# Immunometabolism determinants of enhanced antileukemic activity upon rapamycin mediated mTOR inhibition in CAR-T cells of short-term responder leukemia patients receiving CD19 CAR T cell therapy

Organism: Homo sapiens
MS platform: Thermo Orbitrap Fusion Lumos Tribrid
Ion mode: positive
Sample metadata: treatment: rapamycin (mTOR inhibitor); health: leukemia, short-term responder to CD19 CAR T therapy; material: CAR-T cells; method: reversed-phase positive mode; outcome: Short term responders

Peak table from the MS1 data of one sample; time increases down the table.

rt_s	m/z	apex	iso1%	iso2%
1011	166.0975	5.2e5	-	-
1011	185.1173	3.4e5	-	-
1012	800.5792	1.5e6	-	-
1012	782.5674	1.1e6	-	-
1012	105.9536	6.3e5	-	-
1012	826.5949	5.4e5	-	-
1012	772.5481	3.6e5	-	-
1013	180.1020	1.7e6	-	-
1013	238.9075	1.1e6	-	-
1013	812.6155	1.0e6	-	-
1013	781.5564	7.4e5	-	-
1013	365.2330	5.3e5	-	-
1013	404.2279	4.0e5	-	-
1013	113.0166	1.6e6	-	-
1013	503.1074	5.0e5	-	-
1013	191.1067	4.5e5	-	-
1013	215.1276	4.4e5	-	-
1014	806.5682	6.3e5	-	-
1014	284.9110	5.9e5	-	-
1014	386.8376	4.6e5	-	-
1014	187.9848	3.5e5	-	-
1014	295.8815	6.4e5	-	-
1014	161.9695	6.1e5	-	-
1014	361.8725	5.7e5	-	-
1014	101.0101	4.7e5	-	-
1014	145.1012	2.8e5	-	-
1015	293.8854	1.8e6	-	-
1015	111.5193	1.0e6	-	-
1015	741.1949	8.1e5	-	-
1015	359.8771	7.8e5	-	-
1015	309.9005	5.7e5	-	-
1015	298.9661	4.5e5	-	-
1015	142.9836	4.2e5	-	-
1015	190.9788	3.9e5	-	-
1015	207.1379	3.8e5	-	-
1016	115.9640	1.7e6	-	-
1016	332.9162	1.5e6	-	-
1016	101.5087	1.4e6	-	-
1016	142.9912	1.3e6	-	-
1016	143.9809	1.2e6	-	-
1016	334.9117	1.2e6	-	-
1016	257.9393	1.0e6	-	-
1016	145.9544	1.0e6	-	-
1016	188.9786	1.0e6	-	-
1016	758.5689	9.9e5	-	-
1016	131.5335	9.8e5	-	-
1016	114.0165	7.6e5	-	-
1016	167.9863	5.1e5	-	-
1016	153.0328	5.0e5	-	-
1016	174.9568	4.8e5	-	-
1016	138.0274	4.3e5	-	-
1016	128.0192	4.3e5	-	-
1016	167.0703	4.1e5	-	-
1016	336.9079	3.8e5	-	-
1016	161.0961	3.6e5	-	-
1016	153.0546	3.0e5	-	-
1016	100.0110	1.5e6	-	-
1016	112.5196	1.4e6	-	-
1016	165.9909	1.1e6	-	-
1016	117.9595	8.6e5	-	-
1016	209.0129	7.0e5	-	-
1016	125.9722	6.8e5	-	-
1016	158.9861	6.4e5	-	-
1016	259.9354	5.0e5	-	-
1016	311.8960	5.0e5	-	-
1016	132.5312	4.9e5	-	-
1016	120.0255	4.3e5	-	-
1016	413.1576	4.2e5	-	-
1016	235.1694	4.2e5	-	-
1016	289.8896	3.4e5	-	-
1017	156.9906	1.8e6	-	-
1017	108.5175	8.9e5	-	-
1017	185.9834	7.7e5	-	-
1017	314.9437	6.7e5	-	-
1017	101.0116	6.4e5	-	-
1017	110.0087	5.9e5	-	-
1017	116.9719	5.1e5	-	-
1017	321.1680	4.5e5	-	-
1017	146.9770	3.4e5	-	-
1017	787.6688	3.3e5	-	-
1017	343.2110	3.2e5	-	-
1017	324.1504	3.0e5	-	-
1017	300.8781	6.6e5	-	-
1017	785.5878	4.6e5	-	-
1017	291.9277	4.5e5	-	-
1017	152.0360	4.2e5	-	-
1017	421.8474	3.9e5	-	-
1017	364.1965	3.5e5	-	-
1017	276.1808	2.9e5	-	-
1018	275.9123	1.3e6	-	-
1018	239.9666	4.5e5	-	-
1018	154.0049	4.2e5	-	-
1018	102.5087	4.0e5	-	-
1018	112.9784	3.8e5	-	-
1018	282.9052	3.5e5	-	-
1018	297.2427	3.2e5	-	-
1018	326.1659	3.0e5	-	-
1019	139.0179	1.3e6	-	-
1019	255.9442	1.2e6	-	-
1019	111.0391	8.1e5	-	-
